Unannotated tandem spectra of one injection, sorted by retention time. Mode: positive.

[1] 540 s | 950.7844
601.531 2
672.625 100
865.727 4
868.700 4
892.664 4
909.716 2
915.733 6

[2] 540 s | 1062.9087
184.073 3
413.266 17
672.623 100
1045.845 3
1045.877 5
1059.415 4
1062.894 81

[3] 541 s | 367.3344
88.075 3
88.113 100
89.117 35
280.098 3
322.310 5
367.338 29

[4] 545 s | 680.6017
367.335 5
369.352 33
439.204 3
495.266 16
551.327 20
607.390 29
645.560 13
663.455 100
680.610 14

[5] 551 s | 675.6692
360.353 20
640.630 100
658.634 3
675.666 14

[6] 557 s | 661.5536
135.113 2
147.119 5
149.132 3
161.127 3
175.151 3
177.124 4
219.167 2
265.272 2
275.200 5
278.287 10
280.307 3
292.298 8
293.213 17
293.303 8
297.299 2
301.133 2
310.300 3
362.350 5
369.351 100
641.616 7
642.631 3
643.637 76
661.551 54

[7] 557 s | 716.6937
59.063 22
714.427 1
716.695 100

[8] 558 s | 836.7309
184.074 3
429.380 1
491.412 1
515.411 2
521.460 2
523.474 5
537.449 11
543.438 1
545.458 1
549.489 12
551.505 6
563.466 21
565.483 6
569.472 1
575.498 1
577.503 2
577.529 3
591.493 10
597.497 2
599.495 2
601.496 1
601.530 1
619.530 2
621.468 1
653.592 2
776.569 1
776.657 1
777.553 1
777.590 2
777.617 1
793.610 1
819.614 1
819.657 1
819.708 6
819.746 1
836.725 100

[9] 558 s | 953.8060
59.062 4
149.022 5
205.085 7
279.158 34
360.353 5
639.638 2
640.627 100
658.640 5
675.666 41
836.631 2
895.703 9
895.740 7
918.737 4
918.783 3

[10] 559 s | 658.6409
360.354 17
640.630 100
658.641 22

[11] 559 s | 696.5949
161.134 1
293.212 2
311.222 3
339.290 4
369.353 31
397.369 6
581.543 4
661.613 12
679.567 1
679.589 1
679.637 1
696.597 100

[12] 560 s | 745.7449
59.062 13
88.078 6
88.115 33
184.070 30
463.378 3
467.429 5
601.517 18
604.515 6
604.542 6
604.565 4
641.630 6
685.438 17
687.572 100
710.633 17
727.654 6
745.742 57

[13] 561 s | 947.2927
59.062 4
947.291 100

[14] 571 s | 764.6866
102.128 2
263.238 1
465.394 10
467.412 18
491.411 9
493.425 13
519.440 14
521.455 5
547.474 19
549.479 1
575.505 11
577.525 1
579.539 3
603.535 1
747.649 1
764.677 100

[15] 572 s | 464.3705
74.097 54
223.072 3
341.011 6
413.812 6
429.079 2
429.096 2
447.114 17
464.370 100

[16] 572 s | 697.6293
59.061 6
300.271 1
369.359 2
370.345 1
370.361 3
433.352 1
580.528 1
580.550 1
582.537 6
601.839 2
637.293 2
662.642 1
680.441 2
680.658 4
697.625 100

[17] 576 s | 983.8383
59.063 1
207.035 1
221.083 2
281.051 5
282.053 3
283.046 3
296.097 1
341.018 2
342.017 2
343.016 2
355.066 2
356.075 2
357.072 3
417.036 1
429.086 3
430.092 4
431.092 5
432.087 1
433.093 1
504.110 4
505.107 4
506.100 3
603.529 1
769.644 1
819.669 1
873.695 1
923.572 1
923.711 1
923.767 1
925.742 1
925.821 1
948.780 1
966.237 1
967.272 1
980.733 1
983.827 100

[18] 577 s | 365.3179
79.052 2
81.071 9
88.113 5
98.977 3
149.018 9
149.029 5
157.106 2
183.126 3
244.918 2
253.191 8
320.276 2
320.287 14
320.300 27
346.956 9
365.320 100

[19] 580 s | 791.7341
261.223 4
263.237 3
264.242 3
491.409 43
492.414 65
493.426 67
494.430 100
495.438 21
496.445 44
517.427 29
518.429 56
519.442 21
520.444 39
521.459 4
522.460 8
545.454 20
546.461 43
547.473 9
548.478 22
550.494 4
573.489 25
574.493 64
575.503 16
576.506 46
601.520 22
602.524 67
604.536 8
606.552 3
756.658 11
774.672 47
789.173 5

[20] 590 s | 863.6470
88.112 3
550.491 1
564.469 1
575.503 3
576.508 7
577.511 1
578.524 1
603.536 5
604.539 12
797.685 1
846.704 1
863.657 100

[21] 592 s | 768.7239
184.071 5
465.389 3
466.399 9
467.407 39
468.414 94
469.412 85
493.423 29
494.428 93
495.432 100
496.446 23
497.442 25
521.459 11
522.462 38
523.461 44
524.471 8
525.492 4
549.482 5
550.489 35
551.497 48
552.506 9
553.509 12
577.521 10
578.526 50
579.521 84
606.557 3
607.563 9
751.667 8
751.700 3
766.231 5

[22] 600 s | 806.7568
184.073 3
263.236 3
507.439 88
509.456 100
519.443 14
521.456 62
533.457 47
535.471 77
547.469 97
549.491 14
561.488 91
563.501 35
575.501 33
589.518 41
603.537 11
789.699 9
804.132 3

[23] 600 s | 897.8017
263.237 2
337.275 2
574.489 3
575.497 5
576.500 7
577.508 7
578.517 5
597.489 11
598.493 21
599.504 56
600.508 100
601.518 12
602.523 21
603.531 7
623.496 2
624.500 2
862.737 6
880.750 68

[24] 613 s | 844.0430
184.073 100
544.544 15
573.492 31
586.603 62
599.488 31

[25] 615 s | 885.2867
203.178 4
264.269 16
269.232 4
287.236 7
313.286 3
339.287 3
561.492 6
563.505 54
564.507 16
575.498 13
580.829 13
581.833 7
585.482 5
585.502 3
586.593 18
587.505 5
588.507 3
589.540 5
590.511 3
591.541 4
597.491 3
599.507 5
604.603 4
611.511 13
612.515 4
612.869 6
613.508 3
613.894 4
625.526 5
849.706 4
866.831 100
867.741 14
867.831 43
868.747 5
877.726 20
885.291 28

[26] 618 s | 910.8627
203.179 4
262.253 7
264.268 4
269.226 5
287.236 7
313.268 4
327.289 5
337.273 3
339.289 4
563.507 12
575.506 3
577.523 16
587.507 4
589.521 100
591.539 12
601.518 7
606.617 4
611.502 26
612.608 13
613.519 21
615.535 3
623.504 21
625.522 17
630.617 6
637.518 17
651.533 7
828.721 3
875.755 3
892.848 84
893.761 48
903.744 5

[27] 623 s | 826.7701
239.240 1
523.439 1
523.470 1
524.462 1
524.484 1
525.478 11
526.461 1
526.486 7
527.482 6
527.507 1
549.494 1
550.500 7
550.528 1
551.492 14
552.501 21
553.493 17
554.515 7
555.510 4
578.527 7
579.505 1
579.543 5
580.508 3
580.542 5
581.530 7
607.530 1
609.569 1
808.642 1
826.763 100

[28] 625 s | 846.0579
184.077 91
548.462 20
548.489 40
549.491 81
550.495 30
574.474 10
574.501 31
575.489 20
600.520 32
661.608 100

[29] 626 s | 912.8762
264.269 11
315.270 2
339.288 3
563.505 11
577.525 4
587.510 3
589.521 16
591.536 20
599.503 17
601.517 9
603.536 4
607.855 12
608.860 51
609.871 52
610.875 43
611.881 27
612.612 13
612.887 18
613.520 25
613.894 6
614.628 5
615.533 40
617.552 9
625.523 18
627.533 8
630.617 2
632.631 5
639.538 11
641.550 2
653.555 5
877.770 3
894.865 100
895.770 47

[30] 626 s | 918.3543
611.915 3
612.888 26
613.893 100
614.900 26
915.420 2
918.354 84

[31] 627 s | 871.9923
184.073 25
264.249 6
264.276 6
550.482 8
550.504 25
551.495 4
572.493 13
572.594 27
573.475 4
573.496 29
574.501 100
574.536 21
575.511 62
576.480 13
576.511 46
577.510 21
577.547 8
598.487 6
599.500 24
599.527 13
600.510 6
601.493 9
601.522 17
602.541 4
784.553 5
784.593 27
853.764 15
853.781 5
854.731 10
854.856 33
855.740 5
857.756 15

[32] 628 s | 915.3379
609.865 6
610.873 50
611.880 53
612.886 34
613.892 14
614.896 2
915.334 100

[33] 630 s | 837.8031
524.477 2
535.465 3
536.478 4
537.488 35
538.490 68
549.486 9
550.492 16
551.501 12
552.509 21
563.501 45
564.506 100
565.523 5
566.524 10
577.519 23
578.522 51
591.528 3
592.535 11
820.749 2

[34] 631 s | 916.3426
602.514 1
610.871 4
611.879 37
612.883 37
613.890 14
614.902 1
616.540 1
618.540 1
905.750 2
916.339 100

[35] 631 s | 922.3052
88.112 3
89.115 1
339.300 1
577.510 3
578.527 1
601.503 2
604.531 1
613.889 2
614.890 2
616.883 4
617.893 1
623.498 1
623.528 1
633.862 1
649.518 1
905.384 1
922.305 100

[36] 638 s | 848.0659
147.119 6
175.148 5
184.072 5
265.249 6
547.469 7
548.458 19
548.486 22
549.485 55
549.514 5
550.488 82
550.542 3
551.506 36
551.526 14
565.527 17
573.466 8
573.493 21
574.474 3
574.507 91
575.500 86
575.537 6
576.510 100
576.534 14
577.525 19
589.574 8
601.504 6
601.530 9
602.530 36
662.596 17
662.627 31
787.661 13
830.733 27
830.767 17
830.836 13
845.071 13

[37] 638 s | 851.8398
549.489 4
550.493 8
551.506 37
552.509 64
577.521 56
578.525 100
579.534 2
580.540 5
606.555 4
834.759 3

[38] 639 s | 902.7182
263.238 2
265.253 6
339.291 5
575.507 8
577.522 10
601.521 36
603.535 100
604.567 3
604.955 4
605.147 6
605.337 2
605.548 33
629.553 17
867.785 3
885.795 27
899.943 5

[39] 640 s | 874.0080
184.072 28
263.239 7
265.273 11
313.266 8
339.299 7
552.510 6
573.487 30
574.490 48
575.506 75
576.507 100
576.536 26
577.522 36
578.540 12
591.576 8
599.499 55
600.504 81
600.537 14
600.600 8
601.522 12
601.557 6
602.537 55
603.528 20
604.541 6
688.643 6
786.577 5
786.608 11
856.721 16
856.755 60
870.917 17

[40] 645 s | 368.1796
88.113 100
89.116 50
90.118 8
215.177 6
233.226 8

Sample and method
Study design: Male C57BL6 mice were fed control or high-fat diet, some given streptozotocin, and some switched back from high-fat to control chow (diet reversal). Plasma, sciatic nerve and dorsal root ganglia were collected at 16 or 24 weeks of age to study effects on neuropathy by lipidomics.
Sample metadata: run type: pooled QC
Study: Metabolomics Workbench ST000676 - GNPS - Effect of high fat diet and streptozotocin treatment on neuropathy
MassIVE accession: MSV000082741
